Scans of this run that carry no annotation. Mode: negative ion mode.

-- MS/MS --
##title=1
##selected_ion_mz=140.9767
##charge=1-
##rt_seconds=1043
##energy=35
mz	Abundance
52.9167	2
56.9917	2
56.9943	6
60.9916	5
67.8994	2
74.9923	100
75.9930	8
96.9870	2
117.0388	2
122.9657	4

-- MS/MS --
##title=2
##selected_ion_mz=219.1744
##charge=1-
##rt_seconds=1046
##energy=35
mz	Abundance
219.0820	1
219.1300	1
219.1744	100
219.2089	1
219.2544	1

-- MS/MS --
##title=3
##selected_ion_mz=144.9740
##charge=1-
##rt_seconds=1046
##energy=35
mz	Abundance
56.9944	100
60.9916	8
71.0489	4
83.0488	7
99.0412	5
99.0798	4
100.9246	4
100.9844	15
101.0593	9

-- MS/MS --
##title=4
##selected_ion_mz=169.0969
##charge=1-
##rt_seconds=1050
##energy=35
mz	Abundance
71.0123	8
94.9912	6
125.0958	12
129.8942	5
142.1227	6
169.0967	100

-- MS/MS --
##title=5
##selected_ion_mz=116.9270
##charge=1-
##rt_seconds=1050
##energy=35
mz	Abundance
59.0123	1
60.9916	17
71.0486	1
72.9682	6
73.0280	14
74.9921	3
99.9243	17
116.9270	100

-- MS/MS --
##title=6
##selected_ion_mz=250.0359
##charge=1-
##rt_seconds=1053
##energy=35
mz	Abundance
79.9559	4
121.1551	2
137.0231	2
166.0529	100
166.0746	2
214.9251	5
232.9340	2

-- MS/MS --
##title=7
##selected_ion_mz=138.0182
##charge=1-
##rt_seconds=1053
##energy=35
mz	Abundance
56.9944	5
78.0573	4
93.0494	5
94.9916	33
108.0202	25
111.9357	23
138.0182	100

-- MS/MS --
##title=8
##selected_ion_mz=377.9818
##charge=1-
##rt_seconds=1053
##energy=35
mz	Abundance
52.9954	2
79.9558	3
165.0480	3
166.0530	100
367.6739	3

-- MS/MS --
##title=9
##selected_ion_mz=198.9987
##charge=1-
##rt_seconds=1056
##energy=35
mz	Abundance
58.9924	20
68.9942	27
78.9576	5
128.9536	2
128.9954	100
130.9914	3
146.9857	15
152.1734	2
154.9585	5
176.9413	4

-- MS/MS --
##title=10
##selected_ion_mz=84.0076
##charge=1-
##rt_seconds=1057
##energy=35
mz	Abundance
73.9368	100

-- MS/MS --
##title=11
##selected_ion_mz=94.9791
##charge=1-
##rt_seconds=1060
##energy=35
mz	Abundance
58.9705	3
76.9685	100
94.9791	72

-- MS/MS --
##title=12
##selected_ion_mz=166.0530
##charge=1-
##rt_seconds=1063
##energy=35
mz	Abundance
56.9943	1
60.9917	3
68.9943	11
79.9558	35
79.9770	1
80.9637	3
122.9660	11
140.9766	6
166.0529	100

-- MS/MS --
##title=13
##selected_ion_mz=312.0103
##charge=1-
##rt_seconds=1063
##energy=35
mz	Abundance
79.9559	4
83.9011	2
83.9171	2
166.0529	100
188.9386	6
246.9304	4

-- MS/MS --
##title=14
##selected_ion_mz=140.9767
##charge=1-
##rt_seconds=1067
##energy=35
mz	Abundance
56.9943	17
60.9919	7
71.0799	2
74.9923	100
75.9934	7
93.8860	2
117.0396	3
122.9665	8
140.9765	2

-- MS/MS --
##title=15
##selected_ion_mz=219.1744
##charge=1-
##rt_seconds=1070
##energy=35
mz	Abundance
219.0913	1
219.1401	1
219.1745	100
219.2112	1
219.2686	1

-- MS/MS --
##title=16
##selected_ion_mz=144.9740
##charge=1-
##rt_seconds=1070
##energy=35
mz	Abundance
56.9944	100
60.9916	13
76.9143	2
83.0487	5
99.0413	3
100.9842	18
101.0593	6

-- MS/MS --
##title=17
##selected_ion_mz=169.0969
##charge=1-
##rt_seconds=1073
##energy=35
mz	Abundance
63.9444	5
71.0122	13
72.0266	5
125.0958	9
142.1230	6
169.0968	100

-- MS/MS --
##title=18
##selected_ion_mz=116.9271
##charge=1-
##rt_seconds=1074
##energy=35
mz	Abundance
56.9663	1
57.0330	2
60.9916	18
72.9682	9
73.0280	15
99.0072	2
99.9242	15
109.0378	1
116.9270	100

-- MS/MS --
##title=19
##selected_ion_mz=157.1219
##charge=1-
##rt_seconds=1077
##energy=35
mz	Abundance
74.9921	3
84.0237	3
90.9699	100
113.0593	8
157.1220	94

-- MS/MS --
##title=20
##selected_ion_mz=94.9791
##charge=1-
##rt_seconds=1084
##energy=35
mz	Abundance
58.9704	1
76.9685	100
94.9791	78

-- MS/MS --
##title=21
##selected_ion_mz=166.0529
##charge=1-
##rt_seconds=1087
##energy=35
mz	Abundance
56.9943	9
59.9839	2
60.9916	32
68.9943	14
79.9558	31
80.9636	3
96.9867	2
114.9635	3
122.9332	1
122.9660	100
123.0036	1
140.9766	54
166.0529	88

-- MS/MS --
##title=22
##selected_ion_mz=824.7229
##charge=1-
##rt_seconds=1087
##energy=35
mz	Abundance
58.0816	16
166.0532	40
173.1545	20
188.9376	24
237.8613	18
460.9068	21
506.8313	23
612.7941	100
718.7689	24

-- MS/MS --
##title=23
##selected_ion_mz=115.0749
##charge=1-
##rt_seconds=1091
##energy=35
mz	Abundance
68.9943	6
71.0124	100
71.0487	14
72.0159	4
115.0749	44

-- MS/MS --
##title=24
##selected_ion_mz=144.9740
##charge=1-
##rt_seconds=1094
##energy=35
mz	Abundance
56.9944	100
60.9917	14
99.0413	4
100.9841	17

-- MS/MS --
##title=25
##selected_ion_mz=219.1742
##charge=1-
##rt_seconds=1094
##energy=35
mz	Abundance
219.0818	1
219.1389	2
219.1744	100
219.2204	1
219.2552	1
219.2763	1

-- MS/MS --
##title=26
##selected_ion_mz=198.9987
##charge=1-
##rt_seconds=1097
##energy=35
mz	Abundance
58.9924	22
68.9943	27
78.9575	2
93.9895	2
118.0751	2
127.9268	2
128.9953	100
146.9860	14
158.9860	2
162.8555	2

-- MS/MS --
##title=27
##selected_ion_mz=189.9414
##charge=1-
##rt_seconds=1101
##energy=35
mz	Abundance
56.9944	72
59.9837	6
60.9871	5
63.8982	2
99.0412	4
114.9634	7
115.9667	8
162.9585	4
163.9632	2
187.8223	2
189.9414	100

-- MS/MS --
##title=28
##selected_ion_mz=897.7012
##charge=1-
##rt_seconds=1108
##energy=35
mz	Abundance
72.0526	16
91.2435	100
106.2333	17
109.7140	17
608.3334	23
739.7452	21

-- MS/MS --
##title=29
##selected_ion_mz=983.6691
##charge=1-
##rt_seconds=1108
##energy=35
mz	Abundance
83.1143	15
91.2426	100
109.5329	17
140.3823	25
174.8226	21
497.1735	19

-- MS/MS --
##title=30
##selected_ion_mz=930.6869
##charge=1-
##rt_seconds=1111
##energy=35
mz	Abundance
371.1977	32
464.3825	34
495.9456	30
612.7951	43
618.6451	33
718.7527	100
738.3571	38
824.7188	38
912.2845	39

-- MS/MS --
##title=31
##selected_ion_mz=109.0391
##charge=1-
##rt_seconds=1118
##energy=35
mz	Abundance
54.9381	91
72.9156	100

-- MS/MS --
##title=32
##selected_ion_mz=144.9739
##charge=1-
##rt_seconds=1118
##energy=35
mz	Abundance
56.9944	100
60.9916	14
99.0410	3
100.9841	20

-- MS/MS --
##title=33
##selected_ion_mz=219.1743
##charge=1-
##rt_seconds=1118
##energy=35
mz	Abundance
219.0897	1
219.1399	1
219.1744	100
219.2192	1
219.2471	1
219.2697	1

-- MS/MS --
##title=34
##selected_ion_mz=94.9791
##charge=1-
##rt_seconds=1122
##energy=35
mz	Abundance
58.9705	2
76.9685	100
77.9682	1
94.9791	74

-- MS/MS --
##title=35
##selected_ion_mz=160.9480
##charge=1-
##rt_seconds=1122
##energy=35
mz	Abundance
60.9916	100
72.9682	60
95.9842	1
115.0150	2
116.9581	14
120.9708	3

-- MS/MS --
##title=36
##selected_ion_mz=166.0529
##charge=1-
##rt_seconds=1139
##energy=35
mz	Abundance
56.9943	5
59.9837	1
60.9917	15
68.9943	19
79.9558	33
80.9636	3
96.9866	1
122.0313	1
122.9302	1
122.9661	43
136.0511	1
140.9767	22
166.0529	100

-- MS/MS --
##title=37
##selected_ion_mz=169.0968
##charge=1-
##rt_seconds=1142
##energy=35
mz	Abundance
71.0122	7
125.0954	15
149.8443	8
160.1739	9
169.0971	100

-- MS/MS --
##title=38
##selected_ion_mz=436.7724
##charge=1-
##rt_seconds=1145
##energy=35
mz	Abundance
72.9682	3
82.9021	1
98.9481	2
126.8379	1
165.1995	1
236.8354	3
236.8602	100
236.8852	2
254.8715	4

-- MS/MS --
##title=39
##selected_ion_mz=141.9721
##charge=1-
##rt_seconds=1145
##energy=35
mz	Abundance
60.9916	100
75.9935	51
78.9987	65
97.9824	66
135.8698	44

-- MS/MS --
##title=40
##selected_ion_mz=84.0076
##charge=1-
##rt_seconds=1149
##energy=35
mz	Abundance
56.0550	95
62.3763	89
65.3392	100
74.7846	96

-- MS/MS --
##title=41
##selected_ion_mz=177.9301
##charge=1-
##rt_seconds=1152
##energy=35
mz	Abundance
57.0773	52
60.9917	100
61.9348	58
75.0257	47
103.9662	57

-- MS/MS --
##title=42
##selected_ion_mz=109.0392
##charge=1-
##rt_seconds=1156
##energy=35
mz	Abundance
53.2609	78
62.2844	87
62.8815	100
70.7062	80

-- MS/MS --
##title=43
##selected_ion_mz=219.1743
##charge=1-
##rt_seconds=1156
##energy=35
mz	Abundance
60.9917	2
156.9122	1
219.1744	100

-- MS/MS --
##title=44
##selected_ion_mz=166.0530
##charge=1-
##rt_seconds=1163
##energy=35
mz	Abundance
60.9916	1
68.9943	16
79.9558	34
80.9636	3
122.9659	2
140.9766	1
166.0529	100

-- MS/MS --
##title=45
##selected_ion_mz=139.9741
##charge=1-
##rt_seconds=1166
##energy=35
mz	Abundance
57.9554	6
60.9916	55
72.9682	16
74.9921	17
95.9842	100

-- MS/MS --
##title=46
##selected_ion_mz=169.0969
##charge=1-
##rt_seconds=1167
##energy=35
mz	Abundance
71.0122	6
115.1368	5
118.9418	6
125.0963	8
141.0204	5
142.1219	12
169.0969	100

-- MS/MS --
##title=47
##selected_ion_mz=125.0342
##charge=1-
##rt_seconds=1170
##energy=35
mz	Abundance
56.5139	47
69.0331	68
91.2437	81
125.0338	100

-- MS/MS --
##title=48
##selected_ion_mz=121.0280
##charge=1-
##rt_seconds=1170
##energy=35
mz	Abundance
68.0293	2
74.9666	2
93.0333	15
94.0284	3
94.9680	2
94.9916	74
96.9951	2
121.0280	100

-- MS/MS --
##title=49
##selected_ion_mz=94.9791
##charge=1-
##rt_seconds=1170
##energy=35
mz	Abundance
58.9705	2
76.9685	100
94.9791	78

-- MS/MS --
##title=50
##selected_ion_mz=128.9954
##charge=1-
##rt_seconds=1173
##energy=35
mz	Abundance
58.9924	90
68.9943	76
85.0280	14
128.9954	100

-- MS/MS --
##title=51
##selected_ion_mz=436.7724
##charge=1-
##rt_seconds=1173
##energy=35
mz	Abundance
60.9917	2
72.9682	4
130.9375	1
138.8710	1
166.0534	1
172.9153	2
236.8603	100
254.8698	2
268.7954	1
298.8766	2

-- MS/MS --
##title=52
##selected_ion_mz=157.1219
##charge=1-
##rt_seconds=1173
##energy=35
mz	Abundance
60.9916	5
74.9923	45
75.9931	6
90.9699	13
95.0488	3
96.0730	3
113.0592	8
113.0959	3
157.1220	100

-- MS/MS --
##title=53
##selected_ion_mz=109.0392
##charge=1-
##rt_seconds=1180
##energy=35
mz	Abundance
57.8998	68
67.7994	100
74.2150	74
81.3211	73
96.1971	73

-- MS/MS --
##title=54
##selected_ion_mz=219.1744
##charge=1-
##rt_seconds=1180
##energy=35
mz	Abundance
60.9916	1
219.1745	100

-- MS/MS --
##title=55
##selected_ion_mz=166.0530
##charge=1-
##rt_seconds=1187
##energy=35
mz	Abundance
68.9943	13
79.9558	37
80.9636	2
122.0312	1
122.9658	1
140.9765	1
166.0529	100

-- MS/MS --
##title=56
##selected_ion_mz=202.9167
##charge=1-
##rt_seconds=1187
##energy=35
mz	Abundance
56.9943	100
59.9838	21
71.0890	3
72.9684	9
99.0415	7
114.9634	28
120.9710	5
130.9374	5

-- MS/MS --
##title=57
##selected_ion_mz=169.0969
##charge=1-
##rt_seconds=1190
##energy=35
mz	Abundance
51.0793	3
71.0121	8
104.1183	4
125.0959	7
142.1225	5
169.0968	100

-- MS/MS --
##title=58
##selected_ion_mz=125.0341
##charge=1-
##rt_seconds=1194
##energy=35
mz	Abundance
72.7362	77
82.3412	82
83.0430	100
84.6090	98
104.1714	97
108.2892	100

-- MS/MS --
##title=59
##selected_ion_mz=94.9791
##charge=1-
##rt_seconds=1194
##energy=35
mz	Abundance
58.9706	2
76.9685	100
94.9792	76

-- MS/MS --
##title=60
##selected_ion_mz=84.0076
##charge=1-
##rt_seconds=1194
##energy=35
mz	Abundance
57.6004	100
79.4677	90

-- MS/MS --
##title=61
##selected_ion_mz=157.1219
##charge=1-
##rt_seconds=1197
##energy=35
mz	Abundance
60.9916	5
74.9923	73
75.9931	7
78.9576	4
89.8950	3
90.9698	100
98.0957	3
113.0593	6
116.8876	3
157.1219	88

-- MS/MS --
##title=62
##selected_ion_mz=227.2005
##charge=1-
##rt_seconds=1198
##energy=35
mz	Abundance
51.9017	4
227.2007	100

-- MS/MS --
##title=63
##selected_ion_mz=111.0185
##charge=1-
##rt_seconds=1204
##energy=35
mz	Abundance
65.9430	28
78.2631	25
92.1728	29
111.0184	100

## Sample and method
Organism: Mus musculus
Instrument: Thermo Q Exactive Orbitrap
This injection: material: fetal heart; genotype: Akita diabetic dam; treatment: 13C-glucose infusion of dam for 3 hours; health: diabetic pregnancy (hyperglycemic); time: embryonic day 12
Dataset: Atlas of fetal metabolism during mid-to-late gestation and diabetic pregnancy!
